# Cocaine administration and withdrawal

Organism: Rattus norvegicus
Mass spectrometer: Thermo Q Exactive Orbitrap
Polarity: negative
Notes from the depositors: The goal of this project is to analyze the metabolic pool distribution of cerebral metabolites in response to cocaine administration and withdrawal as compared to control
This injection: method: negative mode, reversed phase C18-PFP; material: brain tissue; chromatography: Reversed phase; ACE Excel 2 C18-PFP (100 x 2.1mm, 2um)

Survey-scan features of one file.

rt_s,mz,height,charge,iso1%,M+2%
114,256.3,5.8e3,-,-,-
114,249.1,3.1e4,1,21,11
114,715.4,2.0e4,1,54,-
114,245.1,1.7e4,1,28,15
114,592.2,9.3e3,-,-,-
114,714.2,8.4e3,-,-,-
114,187.1,7.6e3,-,-,-
114,170.2,7.3e3,-,-,-
114,315.2,5.8e3,-,-,-
114,465.3,5.6e3,-,-,-
115,240.1,2.1e4,-,-,-
115,234.1,1.3e4,-,-,-
115,377.1,9.3e3,-,-,-
115,311.1,9.1e3,1,35,-
115,360.2,8.8e3,-,-,-
115,359.3,5.9e3,-,-,-
115,932.0,5.7e3,-,-,-
115,192.0,5.6e3,-,-,-
115,549.2,3.2e4,1,36,-
115,691.3,8.1e3,-,-,-
115,859.0,7.7e3,-,-,-
115,210.0,7.5e3,-,-,-
115,298.2,7.3e3,-,-,-
115,301.2,6.4e3,1,34,-
115,308.2,6.3e3,-,-,-
115,228.1,5.6e3,-,-,-
115,516.4,2.0e4,1,37,-
115,683.2,1.6e4,1,44,-
115,322.0,1.5e4,-,-,-
115,329.0,1.5e4,1,27,-
115,314.2,1.3e4,-,-,-
115,375.1,1.2e4,1,30,-
115,351.2,1.0e4,-,-,-
115,556.3,9.5e3,-,-,-
115,720.0,8.0e3,-,-,-
115,536.1,6.8e3,-,-,-
115,557.2,6.8e3,-,-,-
115,518.2,6.7e3,-,-,-
115,147.1,6.6e3,-,-,-
115,721.1,6.4e3,-,-,-
115,259.1,5.9e3,-,-,-
115,820.5,5.9e3,-,-,-
115,902.3,5.9e3,-,-,-
115,555.3,5.5e3,-,-,-
116,293.2,1.6e4,-,-,-
116,335.2,8.1e3,1,34,-
116,924.3,6.7e3,-,-,-
116,258.2,6.1e3,-,-,-
117,434.1,3.2e4,1,23,-
117,459.2,6.2e3,-,-,-
117,178.1,4.5e4,1,15,3
117,862.1,2.3e4,-,-,-
117,643.9,1.3e4,-,-,-
117,358.2,8.7e3,-,-,-
117,467.2,7.9e3,1,39,-
117,177.3,5.9e3,-,-,-
118,445.0,2.1e4,1,29,10
118,803.2,5.6e3,-,-,-
118,489.1,3.5e4,1,27,8
118,266.1,3.1e4,1,27,14
118,438.1,1.8e4,1,36,-
118,134.1,1.4e4,-,-,-
118,842.2,7.8e3,-,-,-
118,653.2,7.6e3,-,-,-
118,361.2,6.8e3,-,-,-
118,541.2,6.4e3,-,-,-
118,306.1,5.8e3,-,-,-
118,823.3,5.8e3,1,50,-
119,842.5,8.8e3,-,-,-
119,300.2,6.3e3,-,-,-
120,680.3,4.3e4,-,-,-
120,194.1,2.3e4,1,11,-
120,477.3,1.4e4,1,22,-
120,682.3,8.9e3,-,-,-
120,775.4,8.2e3,-,-,-
120,592.2,1.5e4,1,33,-
120,705.5,1.2e4,1,57,27
120,725.1,6.6e3,-,-,-
120,614.2,6.1e3,1,40,-
120,664.2,6.0e3,-,-,-
120,251.1,5.7e3,-,-,-
121,695.6,1.4e4,-,-,-
121,319.1,9.2e3,-,-,-
121,590.3,2.2e4,1,50,-
121,681.3,1.6e4,-,-,-
121,721.4,1.0e4,-,-,-
121,178.1,9.4e3,-,-,-
121,215.1,8.4e3,-,-,-
121,702.2,6.6e3,-,-,-
122,313.1,4.7e4,1,16,-
122,416.2,1.5e4,-,-,-
122,958.1,9.8e3,-,-,-
122,972.2,9.0e3,-,-,-
123,331.1,1.6e4,1,29,15
123,406.3,9.7e3,1,33,-
123,471.0,9.2e3,1,28,-
123,810.3,8.3e3,-,-,-
123,450.3,6.2e3,-,-,-
123,754.1,4.3e4,1,39,10
123,692.0,1.8e4,1,23,18
